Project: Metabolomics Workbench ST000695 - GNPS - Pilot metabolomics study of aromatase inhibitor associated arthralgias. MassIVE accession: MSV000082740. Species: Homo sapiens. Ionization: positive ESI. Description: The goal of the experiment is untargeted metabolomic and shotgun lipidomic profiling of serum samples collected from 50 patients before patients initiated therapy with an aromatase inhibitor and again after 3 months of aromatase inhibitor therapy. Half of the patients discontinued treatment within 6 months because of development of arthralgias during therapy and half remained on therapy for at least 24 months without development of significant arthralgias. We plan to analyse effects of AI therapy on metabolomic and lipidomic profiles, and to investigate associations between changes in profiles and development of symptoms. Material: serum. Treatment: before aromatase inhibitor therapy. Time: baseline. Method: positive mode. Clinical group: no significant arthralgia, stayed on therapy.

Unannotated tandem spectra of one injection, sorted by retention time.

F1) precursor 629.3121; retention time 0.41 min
MZ, norm. int. [%]
112.897, 0.61
120.966, 0.85
136.940, 5.09
186.995, 0.84
202.969, 4.24
218.943, 5.23
268.998, 1.01
284.971, 14.49
292.873, 1.12
300.946, 14.36
366.976, 2.14
382.950, 2.47
448.978, 6.37
464.785, 0.54
464.952, 14.93
530.804, 0.77
530.982, 6.32
546.954, 8.43
629.313, 100.00

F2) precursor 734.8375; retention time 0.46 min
MZ, norm. int. [%]
112.898, 6.40
136.942, 18.79
218.945, 23.19
234.914, 14.36
249.163, 4.22
276.908, 18.92
292.877, 64.11
292.903, 6.87
316.927, 16.67
374.878, 23.32
398.917, 10.69
440.921, 22.47
456.894, 51.07
472.853, 34.91
488.824, 22.19
538.884, 10.87
538.904, 6.21
554.856, 51.32
578.905, 16.10
636.849, 28.71
734.839, 100.00

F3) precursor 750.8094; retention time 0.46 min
MZ, norm. int. [%]
112.895, 17.57
136.937, 8.82
218.939, 9.56
234.915, 19.80
276.896, 10.75
292.872, 100.00
300.947, 17.74
308.852, 13.24
316.913, 19.17
390.856, 9.58
414.934, 8.77
456.875, 11.51
472.854, 40.28
554.855, 15.21
570.818, 17.64
570.843, 32.52
586.801, 7.82
594.880, 10.13
652.775, 11.00
652.825, 37.92
652.856, 17.87
750.809, 78.17

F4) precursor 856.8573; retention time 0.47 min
MZ, norm. int. [%]
136.940, 6.32
218.942, 12.02
234.918, 7.60
300.949, 24.08
316.919, 45.53
332.892, 11.97
398.927, 17.19
414.894, 8.59
464.950, 5.18
465.018, 6.34
480.930, 38.87
496.902, 32.35
512.880, 4.23
562.929, 17.92
578.901, 62.30
594.874, 28.00
660.907, 19.71
676.806, 7.64
676.872, 31.81
758.879, 37.21
758.937, 3.68
856.862, 100.00

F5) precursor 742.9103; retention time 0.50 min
MZ, norm. int. [%]
176.870, 13.45
176.898, 4.48
218.930, 9.98
218.946, 17.47
300.944, 58.49
425.141, 13.91
464.964, 43.63
480.941, 66.59
562.917, 100.00
645.021, 42.83
682.761, 26.44
682.929, 44.07
683.183, 44.07
742.913, 41.39

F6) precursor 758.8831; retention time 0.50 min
MZ, norm. int. [%]
136.942, 13.13
176.878, 14.92
184.073, 25.37
218.941, 16.60
234.915, 11.46
283.033, 18.87
300.953, 12.97
316.917, 33.27
332.900, 27.30
398.918, 52.27
464.957, 12.09
480.914, 24.60
496.910, 100.00
562.907, 39.91
578.892, 89.96
660.914, 48.06

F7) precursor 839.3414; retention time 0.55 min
MZ, norm. int. [%]
425.136, 36.25
453.167, 100.00
839.338, 14.25

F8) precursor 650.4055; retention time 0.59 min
MZ, norm. int. [%]
119.087, 11.55
135.080, 5.36
219.175, 61.91
281.142, 3.89
415.213, 46.12
432.240, 26.15
453.173, 1.71
454.167, 7.57
454.187, 2.29
455.293, 5.44
456.175, 11.33
456.297, 17.21
650.405, 100.00

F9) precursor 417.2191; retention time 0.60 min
MZ, norm. int. [%]
91.054, 2.53
115.051, 1.36
117.071, 1.54
119.047, 3.59
119.084, 58.74
120.088, 41.06
121.091, 9.70
133.062, 1.21
135.079, 1.78
136.082, 2.71
283.140, 1.88
297.120, 2.10
399.210, 1.92
417.215, 100.00

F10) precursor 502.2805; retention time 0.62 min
MZ, norm. int. [%]
70.064, 0.65
88.076, 24.88
119.085, 8.95
133.066, 0.90
135.080, 2.91
279.231, 0.65
281.137, 2.95
415.212, 15.39
449.370, 0.83
467.367, 1.69
485.357, 0.86
502.281, 100.00

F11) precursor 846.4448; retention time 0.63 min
MZ, norm. int. [%]
119.085, 12.32
135.080, 3.83
281.138, 8.82
295.117, 2.10
397.200, 2.36
415.211, 100.00
432.238, 39.94
846.445, 14.59

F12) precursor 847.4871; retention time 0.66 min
MZ, norm. int. [%]
119.086, 15.09
120.089, 4.03
135.080, 4.07
281.139, 8.03
282.142, 3.42
415.211, 100.00
416.216, 96.92
432.238, 40.04
433.242, 39.43

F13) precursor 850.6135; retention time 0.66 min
MZ, norm. int. [%]
119.086, 13.26
120.087, 7.11
121.093, 2.37
135.079, 3.86
281.137, 3.27
282.141, 3.91
283.143, 4.02
415.213, 29.86
416.215, 57.08
417.219, 60.99
418.221, 49.27
419.223, 15.52
432.239, 14.28
433.240, 25.44
434.245, 33.57
435.245, 28.61
436.247, 14.54
437.189, 5.46
438.196, 2.56
454.170, 2.26
833.566, 1.70
850.607, 100.00

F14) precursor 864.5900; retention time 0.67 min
MZ, norm. int. [%]
119.088, 16.06
120.085, 2.07
129.056, 5.15
135.081, 4.39
203.163, 6.46
282.142, 3.80
297.127, 11.71
415.215, 100.00
416.201, 11.55
416.216, 36.20
417.215, 39.70
432.213, 11.77
432.241, 77.70
433.243, 47.15
434.245, 56.25
449.239, 4.80
450.191, 24.02
450.222, 7.21
450.243, 28.82
453.166, 43.80
454.159, 8.04
864.579, 12.76

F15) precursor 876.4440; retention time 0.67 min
MZ, norm. int. [%]
119.086, 9.64
194.116, 20.07
224.109, 3.00
252.104, 4.45
281.138, 6.96
295.117, 2.13
415.212, 71.09
416.214, 5.39
417.234, 2.68
432.239, 33.67
445.212, 100.00
460.272, 13.73
461.272, 27.59
462.280, 18.87
859.379, 2.18
859.412, 8.01
876.436, 15.97

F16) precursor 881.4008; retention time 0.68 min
MZ, norm. int. [%]
416.218, 3.24
432.238, 2.15
437.192, 25.98
453.165, 6.42
467.194, 100.00
881.395, 28.17

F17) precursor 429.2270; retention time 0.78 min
MZ, norm. int. [%]
83.048, 6.54
107.083, 7.43
117.072, 7.77
119.086, 100.00
133.063, 16.57
133.100, 62.33
135.080, 9.73
309.173, 67.36
313.116, 33.88
369.185, 27.60
412.309, 4.86

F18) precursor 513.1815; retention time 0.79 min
MZ, norm. int. [%]
98.977, 1.02
124.989, 1.15
140.991, 2.43
185.013, 1.39
191.039, 2.13
209.052, 2.22
215.035, 3.26
217.060, 2.01
233.046, 3.65
245.029, 3.21
247.068, 4.14
289.077, 1.74
307.089, 3.59
319.082, 8.41
379.111, 12.12
415.204, 3.48
437.185, 2.86
453.163, 43.48
471.156, 2.22
471.184, 5.93
513.178, 100.00

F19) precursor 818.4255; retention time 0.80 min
MZ, norm. int. [%]
119.085, 5.55
281.138, 3.67
331.132, 12.37
387.193, 100.00
404.218, 19.27
415.211, 74.95
432.239, 29.08
801.408, 3.66
818.426, 27.22

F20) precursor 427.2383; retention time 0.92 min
MZ, norm. int. [%]
59.063, 34.77
100.111, 0.73
119.086, 1.15
133.086, 0.81
232.992, 1.11
283.174, 1.78
363.342, 0.83
409.322, 0.84
409.336, 0.84
410.229, 1.01
410.296, 1.72
410.319, 3.49
427.236, 100.00

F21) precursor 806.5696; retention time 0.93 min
MZ, norm. int. [%]
145.120, 0.67
147.101, 1.01
173.151, 1.23
333.209, 1.01
370.290, 2.40
391.171, 2.40
391.196, 3.29
392.184, 1.92
392.196, 1.58
392.268, 1.10
407.179, 1.47
422.183, 0.78
437.193, 28.22
438.199, 32.25
684.177, 1.45
709.470, 2.21
753.586, 1.52
789.554, 2.24
798.067, 1.17
804.016, 0.79
806.577, 100.00

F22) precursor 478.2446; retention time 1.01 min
MZ, norm. int. [%]
119.085, 13.45
135.079, 2.59
147.115, 2.34
165.030, 6.68
297.136, 3.84
353.185, 8.65
365.148, 2.27
401.186, 4.76
405.162, 6.13
419.184, 3.04
433.178, 28.91
437.192, 8.23
461.223, 100.00
461.271, 5.10
461.335, 2.55
476.711, 2.59
478.238, 41.75

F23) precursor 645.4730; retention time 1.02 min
MZ, norm. int. [%]
133.089, 0.95
145.120, 1.80
159.138, 1.17
189.150, 1.13
230.248, 42.70
231.253, 21.28
416.268, 1.26
421.151, 1.27
444.344, 1.73
451.195, 3.06
453.172, 2.52
495.200, 3.67
499.124, 1.38
541.136, 2.39
563.100, 0.98
571.147, 1.48
587.320, 1.99
628.426, 2.06
636.958, 4.03
645.464, 100.00

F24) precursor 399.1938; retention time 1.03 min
MZ, norm. int. [%]
59.062, 2.04
83.049, 2.77
119.086, 19.24
129.072, 5.82
175.017, 8.90
175.059, 3.77
185.133, 3.10
227.049, 9.81
235.151, 6.11
256.964, 3.96
283.111, 4.15
287.068, 8.18
287.081, 6.34
338.968, 17.72
343.129, 100.00
399.194, 67.92

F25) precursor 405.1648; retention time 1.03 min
MZ, norm. int. [%]
59.069, 0.92
119.026, 4.55
119.088, 1.30
133.065, 11.87
134.070, 2.07
157.096, 1.49
159.115, 2.25
175.013, 5.51
187.109, 9.25
233.122, 3.64
293.023, 2.04
293.038, 9.69
332.147, 1.08
337.176, 8.75
349.095, 23.84
349.125, 2.22
388.328, 2.35
405.165, 100.00

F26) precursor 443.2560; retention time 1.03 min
MZ, norm. int. [%]
59.062, 44.97
59.083, 2.04
100.111, 1.99
119.087, 14.04
120.089, 4.07
129.050, 1.36
263.127, 7.97
263.145, 1.94
264.131, 17.14
265.143, 3.89
305.247, 6.26
323.230, 1.43
339.013, 2.93
341.256, 9.80
357.012, 3.01
365.149, 2.28
383.139, 5.45
389.347, 4.19
398.202, 20.65
398.222, 6.35
426.321, 3.29
443.256, 100.00

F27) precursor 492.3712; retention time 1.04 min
MZ, norm. int. [%]
59.056, 8.76
59.064, 10.51
59.076, 3.94
86.099, 6.34
88.080, 3.21
104.107, 23.25
173.156, 4.50
184.074, 71.52
251.040, 13.54
251.048, 9.93
307.097, 20.97
307.109, 56.90
363.164, 12.49
363.177, 48.86
419.231, 85.15
474.298, 11.17
475.239, 50.91
475.299, 100.00
475.337, 13.66
483.853, 11.28

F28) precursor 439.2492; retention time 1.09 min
MZ, norm. int. [%]
91.056, 5.90
111.050, 4.89
119.086, 100.00
133.065, 11.15
133.086, 7.14
195.034, 31.33
214.953, 7.94
232.967, 7.08
239.149, 35.28
240.151, 13.18
256.964, 17.36
261.110, 44.98
279.157, 10.34
305.193, 8.11
377.037, 6.01
379.038, 12.05
379.222, 9.03
386.318, 6.08
421.350, 27.78
422.283, 6.36
422.340, 9.54
422.361, 9.54

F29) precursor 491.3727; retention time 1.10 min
MZ, norm. int. [%]
59.062, 41.78
59.074, 6.72
104.111, 17.86
133.066, 2.88
133.088, 2.88
195.031, 27.06
265.151, 40.68
354.211, 14.11
357.284, 9.45
377.321, 14.56
377.341, 14.56
394.349, 14.89
431.212, 63.55
431.247, 15.58
431.361, 5.19
432.221, 100.00
435.173, 10.43
455.321, 10.67
455.363, 10.67
473.346, 43.49
473.377, 16.32
474.380, 21.78

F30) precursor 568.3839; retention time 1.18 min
MZ, norm. int. [%]
89.062, 2.53
177.106, 5.35
184.073, 100.00
247.212, 2.11
496.806, 5.23
550.326, 13.87
551.395, 2.36
559.872, 15.07
568.388, 36.34

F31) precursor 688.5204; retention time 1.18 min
MZ, norm. int. [%]
59.053, 0.65
89.062, 1.34
101.095, 0.57
159.135, 2.26
173.153, 3.48
184.072, 1.54
274.275, 21.44
476.308, 1.86
494.325, 25.20
597.250, 4.85
626.194, 0.71
653.292, 17.02
653.323, 3.62
671.309, 12.48
671.503, 8.07
688.519, 100.00

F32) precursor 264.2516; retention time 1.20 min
MZ, norm. int. [%]
57.073, 10.46
57.080, 3.98
71.088, 14.92
85.103, 12.65
89.061, 8.97
99.117, 2.38
102.009, 6.57
102.969, 15.53
107.071, 12.17
108.090, 2.58
113.061, 4.94
141.166, 10.30
143.018, 2.22
143.998, 2.23
144.019, 4.83
144.058, 3.34
155.109, 3.09
162.034, 3.15
162.072, 3.94
204.113, 3.54
247.227, 100.00
264.250, 18.19

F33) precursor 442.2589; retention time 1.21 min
MZ, norm. int. [%]
83.049, 2.12
107.087, 3.51
119.088, 8.41
129.056, 5.89
133.062, 4.53
135.079, 8.96
145.098, 3.87
187.110, 2.20
207.098, 4.85
263.127, 33.81
382.190, 2.79
397.203, 100.00
407.347, 4.33
425.312, 2.21
425.341, 2.21
442.260, 36.77

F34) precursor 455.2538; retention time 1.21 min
MZ, norm. int. [%]
59.063, 99.95
149.019, 2.46
401.342, 2.42
402.331, 3.23
437.353, 2.53
455.254, 100.00

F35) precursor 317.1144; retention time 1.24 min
MZ, norm. int. [%]
59.063, 2.45
214.953, 6.23
240.241, 1.65
254.257, 6.77
256.956, 8.27
256.971, 9.37
264.242, 3.45
274.970, 7.05
274.993, 5.29
300.267, 7.36
317.118, 100.00

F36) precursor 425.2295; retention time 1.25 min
MZ, norm. int. [%]
99.047, 8.35
119.088, 9.15
133.065, 100.00
135.074, 6.50
141.090, 16.60
149.026, 6.83
156.087, 6.98
159.113, 7.05
159.122, 26.45
177.126, 9.30
187.111, 46.71
230.248, 12.73
231.110, 8.50
233.126, 12.81
239.152, 8.65
249.112, 8.82
291.154, 51.12
352.094, 5.24
364.994, 21.36
372.297, 10.79
408.274, 11.30
425.234, 11.53

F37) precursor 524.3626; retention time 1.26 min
MZ, norm. int. [%]
85.111, 4.93
87.045, 1.25
177.105, 1.78
184.079, 3.62
186.075, 5.46
221.136, 3.97
235.129, 8.18
451.163, 35.45
452.772, 8.52
489.354, 16.24
515.843, 24.04
515.866, 3.03
524.360, 100.00

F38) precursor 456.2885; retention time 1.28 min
MZ, norm. int. [%]
58.068, 0.71
59.064, 16.83
60.070, 0.90
98.099, 4.60
119.087, 2.03
120.091, 1.70
133.098, 2.77
156.138, 24.90
225.186, 1.05
233.178, 1.06
358.949, 1.32
375.326, 1.80
396.360, 0.92
397.190, 1.39
398.258, 0.93
403.327, 2.33
410.267, 0.94
420.352, 1.43
421.325, 4.29
421.354, 1.43
439.339, 4.38
456.287, 100.00

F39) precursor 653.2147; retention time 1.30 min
MZ, norm. int. [%]
59.064, 8.90
104.106, 1.82
120.084, 1.95
184.089, 2.42
593.296, 6.51
644.456, 9.05
653.212, 100.00

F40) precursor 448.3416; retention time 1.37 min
MZ, norm. int. [%]
223.054, 8.42
271.210, 4.21
279.116, 3.76
319.049, 6.21
335.177, 4.58
375.111, 14.44
431.174, 100.00
448.342, 30.66

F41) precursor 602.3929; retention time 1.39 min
MZ, norm. int. [%]
104.108, 4.46
184.073, 11.40
526.337, 7.61
544.338, 100.00
602.392, 10.61

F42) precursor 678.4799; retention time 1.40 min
MZ, norm. int. [%]
89.063, 1.59
100.109, 0.69
104.108, 1.06
133.086, 1.59
165.086, 0.89
177.113, 2.49
291.234, 5.13
550.300, 0.81
558.280, 2.24
558.319, 1.22
616.246, 3.00
618.308, 12.74
661.446, 14.01
661.477, 1.71
676.301, 1.35
676.395, 1.79
678.478, 100.00

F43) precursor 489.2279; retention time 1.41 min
MZ, norm. int. [%]
59.062, 32.35
119.091, 2.56
120.087, 1.71
133.064, 8.87
134.066, 4.52
177.125, 4.15
249.112, 8.62
309.175, 5.49
416.199, 9.55
472.264, 9.94
489.227, 100.00

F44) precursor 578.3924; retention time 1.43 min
MZ, norm. int. [%]
104.109, 2.98
184.074, 12.73
395.101, 2.10
451.162, 7.76
502.329, 5.00
520.340, 100.00
561.274, 4.79
578.393, 11.08

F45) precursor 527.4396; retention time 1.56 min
MZ, norm. int. [%]
59.063, 26.10
104.108, 2.35
177.111, 4.85
184.068, 2.60
217.021, 1.41
219.180, 2.84
313.268, 2.38
317.182, 1.71
327.216, 1.73
328.215, 1.74
333.330, 2.45
386.285, 1.88
426.152, 1.58
455.196, 2.46
467.131, 2.49
467.178, 1.66
468.280, 6.64
478.243, 1.68
485.191, 1.69
509.278, 1.73
510.414, 1.73
527.438, 100.00

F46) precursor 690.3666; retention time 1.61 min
MZ, norm. int. [%]
184.074, 10.80
478.331, 3.73
496.341, 100.00
690.368, 14.37

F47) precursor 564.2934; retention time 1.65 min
MZ, norm. int. [%]
104.107, 7.70
119.085, 20.58
133.061, 6.45
278.064, 5.59
279.123, 12.13
294.244, 5.75
340.248, 6.18
413.196, 5.11
433.156, 6.98
475.220, 7.31
491.165, 3.71
493.401, 7.45
496.352, 21.79
515.310, 34.25
519.397, 3.82
534.287, 12.27
547.210, 3.92
547.231, 39.21
547.272, 100.00
547.335, 3.92
547.437, 17.65
564.290, 74.32

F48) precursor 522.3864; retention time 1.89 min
MZ, norm. int. [%]
86.098, 4.43
104.109, 24.98
125.001, 5.32
184.074, 100.00
258.111, 2.69
339.291, 6.04
445.272, 2.38
504.345, 44.05
520.685, 3.78

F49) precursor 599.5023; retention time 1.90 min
MZ, norm. int. [%]
319.195, 100.00
337.207, 20.37

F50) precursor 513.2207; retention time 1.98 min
MZ, norm. int. [%]
184.075, 4.32
186.075, 1.90
195.038, 10.68
232.985, 11.34
250.995, 5.21
319.193, 8.91
337.206, 2.88
432.389, 2.17
457.152, 80.42
461.956, 3.32
478.400, 4.19
496.403, 3.49
513.222, 100.00

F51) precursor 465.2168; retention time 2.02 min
MZ, norm. int. [%]
119.085, 9.00
131.088, 4.41
195.037, 5.04
197.075, 5.83
213.050, 9.99
220.125, 31.27
223.149, 8.12
225.065, 3.94
235.149, 100.00
237.163, 26.64
259.017, 8.46
281.113, 12.50
299.116, 5.71
313.136, 8.54
331.145, 64.31
377.104, 4.27
409.115, 9.03
433.152, 10.30
447.178, 3.88
448.236, 8.67
448.356, 4.66
465.215, 18.19

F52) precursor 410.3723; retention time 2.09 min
MZ, norm. int. [%]
59.063, 45.00
71.090, 5.80
115.072, 1.48
149.023, 62.94
167.033, 8.32
179.107, 2.76
279.158, 9.77
309.199, 2.42
347.288, 3.85
375.248, 11.32
393.214, 4.09
393.232, 21.13
393.282, 1.36
410.376, 100.00

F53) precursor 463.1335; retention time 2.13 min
MZ, norm. int. [%]
59.061, 5.33
195.037, 11.62
207.030, 43.92
223.066, 26.93
267.004, 13.60
281.055, 100.00
297.087, 21.52
299.058, 21.59
341.004, 7.68
342.014, 76.95
446.338, 8.79

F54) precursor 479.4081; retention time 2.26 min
MZ, norm. int. [%]
59.064, 24.49
195.031, 4.06
299.171, 2.51
299.193, 49.90
317.205, 15.53
318.161, 2.59
359.209, 28.93
377.223, 11.29
479.406, 100.00

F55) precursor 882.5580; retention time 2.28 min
MZ, norm. int. [%]
119.086, 3.42
195.123, 30.44
350.329, 2.26
377.329, 62.84
394.354, 100.00
531.267, 5.76
532.278, 7.55
533.289, 2.51
548.327, 6.21
549.303, 2.79

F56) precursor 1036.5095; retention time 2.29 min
MZ, norm. int. [%]
119.085, 2.86
307.121, 2.29
397.199, 5.56
411.179, 2.43
489.222, 2.75
531.273, 100.00
547.271, 4.31
548.300, 43.77
1036.513, 31.57

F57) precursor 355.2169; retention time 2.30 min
MZ, norm. int. [%]
263.239, 2.18
295.195, 100.00
313.205, 27.71
355.222, 11.38

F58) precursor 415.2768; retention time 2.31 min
MZ, norm. int. [%]
119.085, 3.37
295.195, 100.00
313.205, 40.60
331.217, 3.07
355.217, 19.35
373.226, 5.39
415.283, 33.20

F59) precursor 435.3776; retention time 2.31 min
MZ, norm. int. [%]
59.062, 25.22
81.072, 1.14
83.051, 2.31
136.935, 5.57
147.020, 0.77
229.006, 6.73
241.196, 2.96
297.224, 4.38
313.203, 4.49
379.082, 1.24
379.094, 3.71
435.375, 100.00

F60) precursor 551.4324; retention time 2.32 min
MZ, norm. int. [%]
119.086, 15.10
120.088, 6.73
133.064, 2.81
134.066, 2.41
135.074, 2.96
237.164, 4.82
264.133, 2.26
295.195, 99.76
310.133, 2.04
310.147, 2.45
313.208, 40.33
331.214, 3.59
400.214, 4.17
413.179, 2.83
413.331, 2.12
414.205, 7.54
431.159, 2.89
491.226, 9.50
534.289, 75.78
551.437, 100.00
